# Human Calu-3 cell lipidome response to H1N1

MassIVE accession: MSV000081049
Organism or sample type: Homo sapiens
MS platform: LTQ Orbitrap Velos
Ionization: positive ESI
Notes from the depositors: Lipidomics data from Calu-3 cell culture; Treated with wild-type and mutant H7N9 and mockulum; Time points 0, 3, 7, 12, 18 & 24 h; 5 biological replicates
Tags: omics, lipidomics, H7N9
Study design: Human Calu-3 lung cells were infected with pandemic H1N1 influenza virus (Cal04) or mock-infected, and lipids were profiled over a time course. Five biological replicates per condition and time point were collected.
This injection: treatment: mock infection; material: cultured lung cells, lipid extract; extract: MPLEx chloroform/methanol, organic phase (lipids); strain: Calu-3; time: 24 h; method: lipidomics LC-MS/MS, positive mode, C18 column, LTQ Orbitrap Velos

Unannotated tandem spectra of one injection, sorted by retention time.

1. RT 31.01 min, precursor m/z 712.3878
[121.099,3%]|[133.084,4%]|[135.079,32%]|[135.116,3%]|[136.087,2%]|[149.058,2%]|
[149.094,17%]|[163.146,12%]|[177.125,22%]|[184.069,3%]|[189.124,3%]|[191.140,100%]|
[203.104,14%]|[205.119,11%]|[207.135,4%]|[232.130,3%]|[494.263,5%]|[522.250,8%]

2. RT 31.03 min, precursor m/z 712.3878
[184.096,5%]|[325.265,10%]|[468.477,5%]|[498.525,5%]|[505.164,5%]|[520.227,6%]|
[522.235,11%]|[540.527,5%]|[544.043,8%]|[592.786,8%]|[600.458,12%]|[627.464,6%]|
[652.345,5%]|[655.767,8%]|[656.502,71%]|[684.496,100%]|[694.618,14%]|[703.052,6%]

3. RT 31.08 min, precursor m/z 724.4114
[191.141,4%]|[192.144,2%]|[213.122,31%]|[214.126,16%]|[215.128,1%]|[532.271,27%]|
[533.274,72%]|[534.277,24%]|[724.412,100%]

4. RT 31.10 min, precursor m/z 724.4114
[213.029,3%]|[532.287,41%]|[533.286,100%]|[534.272,30%]

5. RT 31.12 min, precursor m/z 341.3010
[95.084,10%]|[97.100,5%]|[103.074,1%]|[109.100,7%]|[111.115,3%]|[117.090,1%]|
[123.115,4%]|[125.131,1%]|[137.131,2%]|[151.146,1%]|[187.166,1%]|[201.182,1%]|
[249.254,1%]|[267.265,3%]|[285.275,11%]|[341.300,100%]

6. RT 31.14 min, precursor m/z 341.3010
[81.109,10%]|[95.058,17%]|[111.095,13%]|[123.157,17%]|[137.092,18%]|[139.172,3%]|
[151.093,5%]|[165.210,4%]|[167.178,3%]|[179.204,5%]|[193.071,3%]|[249.310,12%]|
[267.205,47%]|[281.202,3%]|[285.261,100%]|[299.290,4%]|[323.287,14%]|[324.243,4%]

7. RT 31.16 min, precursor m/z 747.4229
[183.968,100%]|[185.020,15%]|[364.294,12%]|[547.296,3%]|[563.595,34%]|[607.560,8%]|
[628.516,3%]|[649.543,5%]|[650.571,5%]|[663.276,4%]|[689.320,5%]|[690.425,4%]|
[702.468,2%]|[704.750,4%]|[705.720,7%]|[729.799,11%]|[730.551,6%]|[731.503,7%]

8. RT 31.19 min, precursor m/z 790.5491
[110.031,5%]|[184.071,100%]|[185.075,11%]|[266.125,5%]|[392.299,5%]|[554.597,6%]|
[588.296,8%]|[595.193,5%]|[605.543,10%]|[644.360,6%]|[668.504,5%]|[719.862,4%]|
[728.217,6%]|[749.010,5%]

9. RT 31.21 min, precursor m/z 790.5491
[184.039,2%]|[506.467,2%]|[591.447,8%]|[605.572,100%]|[703.407,2%]|[730.256,4%]|
[731.764,5%]|[732.462,2%]|[746.172,2%]|[747.407,3%]|[758.356,3%]|[772.685,9%]|
[773.502,11%]

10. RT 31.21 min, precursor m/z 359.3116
[91.053,9%]|[119.084,2%]|[227.922,8%]|[229.920,14%]|[239.917,2%]|[267.964,10%]|
[268.296,16%]|[269.963,20%]|[278.810,3%]|[300.842,4%]|[318.852,100%]|[319.853,4%]|
[328.848,21%]

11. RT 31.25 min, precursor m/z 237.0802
[116.967,100%]|[134.977,11%]|[152.987,3%]|[195.033,88%]|[237.081,3%]

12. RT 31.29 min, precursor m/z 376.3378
[151.055,43%]|[152.080,21%]|[215.971,14%]|[243.883,10%]|[255.254,8%]|[284.712,15%]|
[288.033,22%]|[299.245,16%]|[302.138,18%]|[314.083,9%]|[316.213,21%]|[318.375,22%]|
[331.315,9%]|[332.168,12%]|[333.259,10%]|[340.374,9%]|[358.173,100%]|[359.307,37%]

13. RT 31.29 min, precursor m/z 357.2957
[115.038,46%]|[133.048,4%]|[163.148,3%]|[210.999,2%]|[227.922,7%]|[267.964,39%]|
[268.975,2%]|[285.004,2%]|[287.003,20%]|[298.843,6%]|[299.933,2%]|[316.854,100%]|
[317.858,5%]|[326.849,23%]|[337.793,2%]|[341.026,2%]

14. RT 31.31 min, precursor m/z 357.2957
[113.106,6%]|[114.993,32%]|[133.009,18%]|[227.172,11%]|[245.107,100%]|[269.150,4%]|
[283.234,3%]|[297.193,4%]|[301.262,3%]|[321.266,2%]|[339.268,20%]|[340.234,8%]|
[341.400,2%]

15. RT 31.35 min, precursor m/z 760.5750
[184.006,100%]|[281.132,3%]|[299.272,3%]|[429.137,3%]|[430.183,3%]|[431.163,3%]|
[485.366,11%]|[496.408,3%]|[503.124,3%]|[504.267,3%]|[505.154,3%]|[575.624,12%]|
[606.661,3%]|[692.459,4%]|[700.719,3%]|[716.338,3%]|[742.500,8%]|[743.542,15%]

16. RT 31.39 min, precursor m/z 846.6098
[562.263,5%]|[564.268,3%]|[605.640,5%]|[646.550,3%]|[655.109,3%]|[661.630,100%]|
[730.485,2%]|[745.519,4%]|[759.611,9%]|[761.377,10%]|[786.323,5%]|[787.560,3%]|
[788.536,8%]|[802.587,3%]|[803.714,4%]|[828.708,24%]|[829.679,6%]|[839.288,4%]

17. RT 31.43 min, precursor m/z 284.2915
[151.032,6%]|[152.132,6%]|[168.125,5%]|[177.220,9%]|[178.139,10%]|[191.213,14%]|
[206.205,7%]|[224.177,30%]|[226.046,16%]|[229.126,12%]|[238.178,10%]|[239.159,6%]|
[242.155,20%]|[248.235,17%]|[249.233,8%]|[262.764,8%]|[266.292,100%]|[267.255,46%]

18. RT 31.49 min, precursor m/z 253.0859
[95.084,13%]|[108.925,74%]|[109.100,13%]|[116.966,53%]|[126.936,10%]|[132.961,27%]|
[138.991,7%]|[150.954,18%]|[150.971,6%]|[168.982,100%]|[193.000,13%]|[195.033,36%]|
[196.166,9%]|[197.115,7%]|[211.027,8%]|[229.920,90%]|[235.200,7%]|[239.916,18%]

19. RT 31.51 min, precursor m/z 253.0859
[137.169,8%]|[147.077,2%]|[151.112,4%]|[168.990,8%]|[175.177,2%]|[177.073,4%]|
[181.160,3%]|[191.229,3%]|[192.976,40%]|[194.031,3%]|[195.027,86%]|[197.172,5%]|
[207.217,18%]|[210.956,58%]|[217.237,15%]|[225.170,3%]|[235.144,100%]|[236.262,7%]

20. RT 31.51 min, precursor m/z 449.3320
[109.075,6%]|[129.111,5%]|[141.965,5%]|[175.968,6%]|[179.033,12%]|[181.031,15%]|
[184.990,6%]|[243.017,7%]|[282.838,6%]|[296.301,6%]|[318.851,10%]|[320.849,6%]|
[358.893,29%]|[360.892,26%]|[409.781,100%]|[419.777,14%]|[431.388,7%]|[444.703,6%]

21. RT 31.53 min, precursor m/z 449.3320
[213.054,5%]|[243.019,8%]|[245.133,5%]|[255.202,4%]|[293.142,5%]|[329.403,5%]|
[389.247,22%]|[393.218,14%]|[395.042,4%]|[403.288,10%]|[404.439,6%]|[407.096,6%]|
[408.201,8%]|[415.457,7%]|[416.194,4%]|[417.320,8%]|[431.354,100%]|[432.203,21%]

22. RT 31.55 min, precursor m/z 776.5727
[184.049,76%]|[453.197,14%]|[490.346,11%]|[491.455,14%]|[549.093,23%]|[591.530,100%]|
[596.779,17%]|[604.281,16%]|[629.373,11%]|[635.565,25%]|[696.252,17%]|[716.326,19%]|
[718.515,15%]|[732.395,39%]|[741.252,26%]|[757.905,15%]|[758.566,73%]|[759.548,29%]

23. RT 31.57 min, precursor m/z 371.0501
[111.030,3%]|[128.935,16%]|[146.970,16%]|[195.070,12%]|[241.064,21%]|[253.110,2%]|
[259.095,77%]|[268.171,7%]|[269.032,3%]|[295.000,5%]|[311.036,8%]|[313.100,2%]|
[328.950,51%]|[353.090,25%]|[354.212,7%]|[355.020,100%]

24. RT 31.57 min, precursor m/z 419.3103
[112.096,5%]|[117.068,28%]|[117.079,5%]|[133.085,8%]|[135.079,7%]|[149.021,100%]|
[160.064,6%]|[193.107,6%]|[344.682,6%]|[396.956,6%]

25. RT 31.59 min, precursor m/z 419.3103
[117.094,5%]|[127.073,47%]|[148.977,12%]|[195.125,5%]|[265.175,4%]|[275.135,100%]|
[293.156,42%]|[297.212,10%]|[359.239,11%]|[360.244,4%]|[361.214,5%]|[362.070,3%]|
[374.259,4%]|[383.221,4%]|[384.258,8%]|[387.258,4%]|[401.326,49%]|[402.296,30%]

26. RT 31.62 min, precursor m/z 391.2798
[71.074,10%]|[113.037,62%]|[148.968,62%]|[166.950,16%]|[251.025,3%]|[261.002,100%]|
[279.114,79%]|[331.077,3%]|[350.110,2%]|[373.249,7%]

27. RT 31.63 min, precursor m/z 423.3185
[311.147,4%]|[365.317,3%]|[367.238,29%]|[381.294,4%]|[382.212,100%]|[405.244,16%]|
[406.271,4%]|[414.738,4%]

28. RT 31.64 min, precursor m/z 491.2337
[207.972,4%]|[208.981,5%]|[222.974,2%]|[223.975,13%]|[224.976,100%]|[263.234,3%]|
[487.202,12%]|[488.216,3%]|[489.218,40%]|[491.233,61%]

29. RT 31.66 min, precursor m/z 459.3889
[116.974,10%]|[132.005,6%]|[134.000,40%]|[134.984,13%]|[158.000,24%]|[159.020,2%]|
[173.030,6%]|[175.026,100%]|[176.021,3%]|[193.037,4%]|[316.899,6%]|[347.136,7%]|
[401.242,6%]|[403.197,7%]

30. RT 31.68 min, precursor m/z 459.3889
[173.178,9%]|[174.959,100%]|[239.256,6%]|[310.907,8%]|[339.276,5%]|[361.399,7%]|
[371.299,10%]|[373.046,5%]|[399.112,42%]|[400.164,34%]|[401.135,62%]|[403.273,69%]|
[413.261,8%]|[414.850,9%]|[417.277,10%]|[441.134,52%]|[442.274,41%]|[450.465,15%]

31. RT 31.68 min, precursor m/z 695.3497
[96.114,7%]|[146.979,18%]|[184.071,100%]|[185.075,18%]|[186.075,12%]|[207.969,7%]|
[217.902,6%]|[245.089,8%]|[290.985,8%]|[294.949,29%]|[309.274,7%]|[311.858,7%]|
[329.239,68%]|[330.239,16%]|[506.342,10%]|[555.458,8%]|[623.039,9%]|[631.354,6%]

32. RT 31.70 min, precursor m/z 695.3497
[184.002,63%]|[294.958,26%]|[468.411,60%]|[505.301,45%]|[523.517,27%]|[548.524,23%]|
[583.407,25%]|[597.496,55%]|[608.349,26%]|[635.726,23%]|[636.573,31%]|[637.473,82%]|
[639.471,59%]|[661.432,44%]|[676.480,43%]|[677.479,100%]|[678.224,31%]|[686.420,22%]

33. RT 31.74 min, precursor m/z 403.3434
[174.927,5%]|[176.135,5%]|[177.155,3%]|[216.132,3%]|[244.206,3%]|[254.277,3%]|
[255.283,3%]|[258.245,4%]|[259.212,3%]|[272.182,4%]|[276.327,3%]|[343.324,5%]|
[365.310,4%]|[366.340,31%]|[367.341,65%]|[383.353,4%]|[384.354,62%]|[385.344,100%]

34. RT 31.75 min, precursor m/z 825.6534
[423.311,54%]|[424.298,100%]|[425.327,58%]|[766.516,22%]|[807.477,4%]

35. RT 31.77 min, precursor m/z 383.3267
[136.081,9%]|[148.139,8%]|[159.187,10%]|[191.239,13%]|[225.130,10%]|[229.184,7%]|
[245.208,7%]|[247.304,17%]|[253.087,11%]|[303.346,6%]|[323.293,61%]|[324.360,21%]|
[325.225,13%]|[342.296,39%]|[356.375,8%]|[365.219,53%]|[366.451,27%]|[383.332,100%]

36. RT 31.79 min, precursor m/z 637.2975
[147.115,3%]|[239.043,2%]|[329.238,5%]|[330.241,7%]|[337.019,13%]|[393.081,27%]|
[469.111,8%]|[525.172,53%]|[581.235,100%]|[637.297,12%]

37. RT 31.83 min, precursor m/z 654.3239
[271.215,27%]|[285.244,35%]|[311.271,26%]|[371.102,31%]|[466.429,20%]|[542.460,25%]|
[570.435,33%]|[594.354,33%]|[595.092,22%]|[596.400,22%]|[597.366,21%]|[598.349,26%]|
[611.086,27%]|[612.174,24%]|[622.373,29%]|[627.321,25%]|[636.471,100%]|[637.323,37%]

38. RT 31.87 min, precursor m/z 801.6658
[184.099,44%]|[282.953,43%]|[317.180,20%]|[401.405,29%]|[425.015,21%]|[517.610,52%]|
[555.432,35%]|[567.481,20%]|[582.614,20%]|[595.310,34%]|[616.561,27%]|[673.809,19%]|
[741.618,60%]|[742.814,49%]|[758.694,29%]|[780.491,20%]|[783.686,100%]|[785.893,29%]

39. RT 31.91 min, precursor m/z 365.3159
[157.185,24%]|[159.091,53%]|[185.130,11%]|[211.130,20%]|[227.004,10%]|[253.176,11%]|
[280.188,8%]|[287.166,20%]|[295.226,11%]|[301.967,9%]|[305.139,21%]|[307.266,22%]|
[320.265,13%]|[321.294,8%]|[329.365,20%]|[333.268,10%]|[347.224,100%]|[348.085,29%]

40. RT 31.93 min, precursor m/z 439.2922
[267.188,11%]|[307.374,7%]|[324.814,27%]|[326.927,19%]|[331.992,7%]|[341.385,9%]|
[363.303,8%]|[365.294,9%]|[379.344,26%]|[381.386,9%]|[383.321,16%]|[393.383,21%]|
[395.339,16%]|[403.299,7%]|[420.427,11%]|[421.303,100%]|[422.479,41%]|[430.939,9%]

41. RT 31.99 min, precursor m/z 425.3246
[191.117,4%]|[215.119,6%]|[233.140,6%]|[255.198,4%]|[309.251,6%]|[323.337,5%]|
[327.298,5%]|[351.252,6%]|[365.213,10%]|[366.399,9%]|[367.349,8%]|[369.312,18%]|
[379.368,6%]|[384.153,100%]|[389.203,6%]|[390.260,5%]|[407.319,78%]|[408.241,15%]

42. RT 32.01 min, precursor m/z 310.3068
[125.144,2%]|[133.000,2%]|[137.116,3%]|[156.150,3%]|[163.158,4%]|[170.150,3%]|
[195.137,6%]|[198.248,3%]|[226.225,7%]|[251.290,4%]|[268.119,7%]|[292.218,13%]|
[293.227,100%]|[294.272,4%]|[295.249,2%]

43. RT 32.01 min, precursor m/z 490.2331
[95.084,8%]|[97.100,10%]|[109.100,7%]|[111.116,5%]|[121.100,4%]|[123.115,5%]|
[133.099,4%]|[207.982,4%]|[222.974,94%]|[223.975,100%]|[224.976,34%]|[263.233,6%]|
[279.228,4%]|[485.197,9%]|[486.201,13%]|[487.207,44%]|[488.217,45%]|[490.231,66%]

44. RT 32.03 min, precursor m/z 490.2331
[205.999,2%]|[263.213,8%]|[370.169,2%]|[402.095,3%]|[429.233,2%]|[430.311,2%]|
[432.279,4%]|[449.235,2%]|[463.269,6%]|[471.372,14%]|[472.310,8%]|[473.318,11%]|
[485.267,6%]|[486.536,13%]|[487.223,91%]|[488.212,79%]|[490.227,100%]

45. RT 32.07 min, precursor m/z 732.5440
[184.007,100%]|[476.458,2%]|[494.346,7%]|[547.349,2%]|[591.515,6%]|[634.555,2%]|
[645.327,2%]|[672.668,3%]|[673.481,3%]|[674.472,4%]|[676.240,4%]|[714.381,13%]|
[715.571,4%]

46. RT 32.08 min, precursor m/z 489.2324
[95.084,4%]|[97.100,6%]|[109.100,4%]|[111.115,2%]|[123.115,3%]|[133.099,2%]|
[147.115,2%]|[161.130,2%]|[206.979,3%]|[222.973,52%]|[223.975,6%]|[224.976,5%]|
[263.233,5%]|[279.228,3%]|[485.199,8%]|[486.201,20%]|[487.213,47%]|[489.229,100%]

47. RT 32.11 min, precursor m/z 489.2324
[165.101,3%]|[204.968,5%]|[377.016,6%]|[401.143,8%]|[429.369,8%]|[431.384,9%]|
[433.171,16%]|[441.294,3%]|[445.203,6%]|[446.385,3%]|[458.362,4%]|[467.062,4%]|
[471.441,21%]|[472.318,8%]|[480.060,10%]|[480.871,3%]|[485.238,6%]|[487.156,100%]

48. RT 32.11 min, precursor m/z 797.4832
[146.980,18%]|[150.091,3%]|[164.918,8%]|[184.071,100%]|[185.074,12%]|[449.728,3%]|
[453.832,2%]|[549.296,3%]|[560.888,3%]|[592.566,10%]|[614.484,4%]|[628.121,3%]|
[738.536,23%]|[749.603,3%]|[772.739,3%]|[797.491,59%]

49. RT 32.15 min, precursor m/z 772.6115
[184.005,27%]|[341.398,5%]|[385.365,4%]|[503.387,4%]|[711.575,6%]|[713.563,9%]|
[754.478,5%]|[755.696,100%]

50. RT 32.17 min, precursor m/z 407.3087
[95.085,9%]|[106.960,5%]|[108.976,10%]|[109.100,6%]|[111.115,44%]|[123.115,6%]|
[135.116,4%]|[136.971,97%]|[137.130,5%]|[140.956,12%]|[140.980,7%]|[304.940,4%]|
[343.152,4%]|[345.172,23%]|[346.204,12%]|[374.851,4%]|[389.270,6%]|[407.309,100%]

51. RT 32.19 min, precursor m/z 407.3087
[111.071,4%]|[137.054,2%]|[167.024,3%]|[182.969,10%]|[195.092,3%]|[249.055,4%]|
[277.031,20%]|[295.014,100%]|[319.240,3%]|[347.112,23%]|[348.213,7%]|[349.300,6%]|
[350.118,2%]|[364.136,3%]|[365.661,3%]|[389.323,27%]|[390.307,4%]|[407.311,83%]

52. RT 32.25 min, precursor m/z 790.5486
[183.993,11%]|[454.234,3%]|[505.286,4%]|[591.287,11%]|[605.643,100%]|[622.123,3%]|
[649.561,4%]|[650.442,3%]|[691.526,3%]|[703.676,3%]|[705.921,6%]|[730.753,11%]|
[731.620,36%]|[732.621,5%]|[747.378,3%]|[754.556,5%]|[772.327,28%]|[773.727,14%]

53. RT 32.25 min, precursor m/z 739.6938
[100.111,9%]|[329.238,4%]|[364.352,11%]|[381.379,44%]|[645.620,100%]

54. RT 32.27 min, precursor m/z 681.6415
[100.111,18%]|[364.352,22%]|[381.379,87%]|[645.620,100%]

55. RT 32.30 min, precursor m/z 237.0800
[116.967,79%]|[134.977,10%]|[152.987,3%]|[195.034,100%]|[227.922,2%]|[237.080,7%]

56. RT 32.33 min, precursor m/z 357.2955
[115.037,15%]|[227.922,8%]|[267.964,36%]|[287.002,6%]|[298.842,4%]|[316.854,100%]|
[317.855,4%]|[326.849,22%]

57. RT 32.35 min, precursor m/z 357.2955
[113.082,13%]|[115.064,35%]|[133.030,27%]|[227.240,17%]|[245.161,100%]|[246.985,3%]|
[265.058,2%]|[269.057,3%]|[283.252,3%]|[297.128,3%]|[313.208,6%]|[315.241,2%]|
[321.257,4%]|[339.285,36%]|[340.171,3%]

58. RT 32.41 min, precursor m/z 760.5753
[184.024,100%]|[281.078,5%]|[283.025,3%]|[431.165,3%]|[485.382,4%]|[503.170,3%]|
[504.381,4%]|[505.156,8%]|[547.553,4%]|[575.497,15%]|[606.671,3%]|[617.516,14%]|
[619.614,2%]|[675.305,4%]|[724.856,2%]|[742.554,6%]|[743.580,60%]|[744.587,2%]

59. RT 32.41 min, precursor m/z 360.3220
[105.069,14%]|[119.084,2%]|[122.095,36%]|[268.296,1%]|[269.962,2%]|[271.960,1%]|
[319.854,1%]|[320.850,9%]|[330.845,1%]|[360.322,100%]

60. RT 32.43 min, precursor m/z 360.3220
[101.928,3%]|[105.034,40%]|[119.127,5%]|[122.042,100%]|[123.103,3%]|[150.094,2%]|
[179.919,4%]|[275.218,3%]|[284.761,3%]|[289.138,3%]|[297.313,3%]|[300.119,7%]|
[301.373,3%]|[315.144,4%]|[325.266,4%]|[341.203,3%]|[342.391,24%]|[343.248,16%]

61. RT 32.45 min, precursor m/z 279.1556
[123.010,2%]|[149.053,21%]|[159.162,4%]|[161.167,3%]|[166.997,14%]|[173.194,6%]|
[177.172,5%]|[203.142,8%]|[205.124,100%]|[219.120,8%]|[223.132,2%]|[237.108,5%]|
[243.225,5%]|[251.288,3%]|[261.154,37%]|[262.201,4%]|[263.244,3%]

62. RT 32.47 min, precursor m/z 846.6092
[337.263,3%]|[562.313,9%]|[564.196,4%]|[605.663,3%]|[628.240,2%]|[661.664,100%]|
[662.765,5%]|[726.547,2%]|[757.680,3%]|[759.299,10%]|[761.833,7%]|[783.591,2%]|
[786.549,5%]|[802.483,6%]|[804.625,4%]|[810.703,3%]|[828.599,28%]|[829.764,2%]

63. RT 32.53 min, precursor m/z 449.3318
[109.079,9%]|[243.108,13%]|[267.101,8%]|[302.291,9%]|[313.333,13%]|[345.313,8%]|
[375.426,8%]|[389.095,35%]|[391.263,23%]|[393.193,24%]|[405.255,15%]|[407.201,11%]|
[411.349,11%]|[417.060,9%]|[421.472,8%]|[431.354,100%]|[432.403,33%]|[440.088,29%]

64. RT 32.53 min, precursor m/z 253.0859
[95.085,8%]|[98.983,6%]|[108.925,69%]|[109.100,7%]|[116.967,62%]|[123.115,11%]|
[126.935,12%]|[132.961,22%]|[138.992,7%]|[150.953,17%]|[168.982,100%]|[193.000,13%]|
[195.034,44%]|[211.908,6%]|[229.920,72%]|[235.164,8%]|[235.201,7%]|[239.916,20%]

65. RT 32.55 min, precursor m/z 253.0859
[59.069,32%]|[109.001,3%]|[133.122,3%]|[151.109,3%]|[169.097,6%]|[175.100,5%]|
[177.078,2%]|[179.215,3%]|[193.102,50%]|[195.015,99%]|[197.253,5%]|[207.191,8%]|
[211.000,68%]|[217.222,12%]|[221.222,2%]|[225.122,5%]|[235.148,100%]|[236.195,3%]

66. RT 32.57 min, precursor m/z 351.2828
[83.112,3%]|[181.200,4%]|[209.142,4%]|[217.244,4%]|[249.058,4%]|[282.119,6%]|
[291.163,11%]|[293.181,5%]|[305.340,19%]|[307.118,12%]|[309.083,7%]|[315.394,16%]|
[316.283,4%]|[321.379,5%]|[323.266,7%]|[331.241,5%]|[333.292,100%]|[334.223,8%]

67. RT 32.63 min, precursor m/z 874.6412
[353.923,2%]|[590.206,4%]|[592.239,3%]|[605.737,2%]|[620.325,2%]|[688.633,3%]|
[689.673,100%]|[733.733,2%]|[786.523,3%]|[787.556,22%]|[789.775,8%]|[814.411,3%]|
[815.604,4%]|[816.911,3%]|[830.423,6%]|[856.799,13%]

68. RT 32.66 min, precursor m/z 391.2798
[71.102,9%]|[113.065,44%]|[148.982,50%]|[166.981,9%]|[233.132,2%]|[261.061,100%]|
[279.107,57%]|[289.084,2%]

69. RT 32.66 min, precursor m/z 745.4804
[117.068,11%]|[124.998,2%]|[163.109,9%]|[184.071,87%]|[185.074,6%]|[193.098,12%]|
[219.171,100%]|[745.472,3%]

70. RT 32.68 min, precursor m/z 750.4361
[152.005,4%]|[184.071,9%]|[185.074,2%]|[185.091,1%]|[219.171,6%]|[241.153,2%]|
[314.107,21%]|[326.107,1%]|[370.169,8%]|[532.270,20%]|[588.332,1%]|[750.435,100%]

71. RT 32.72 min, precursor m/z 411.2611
[125.131,5%]|[175.013,99%]|[217.015,11%]|[231.075,100%]|[299.137,3%]|[327.073,13%]|
[355.198,33%]|[369.119,4%]|[411.262,4%]

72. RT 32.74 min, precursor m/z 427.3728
[95.085,2%]|[101.058,46%]|[106.899,3%]|[111.043,100%]|[129.053,54%]|[147.063,5%]|
[269.206,5%]|[365.837,2%]|[385.287,3%]|[409.340,4%]

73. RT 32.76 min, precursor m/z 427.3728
[111.089,3%]|[129.011,14%]|[269.189,100%]|[287.192,24%]|[367.066,5%]|[409.376,10%]|
[410.290,4%]

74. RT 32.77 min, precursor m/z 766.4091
[102.954,2%]|[124.998,3%]|[133.084,8%]|[139.100,3%]|[146.980,16%]|[184.071,80%]|
[253.253,2%]|[291.228,7%]|[447.972,2%]|[548.238,4%]|[561.512,4%]|[583.426,6%]|
[625.509,5%]|[668.465,11%]|[707.489,11%]|[766.409,100%]
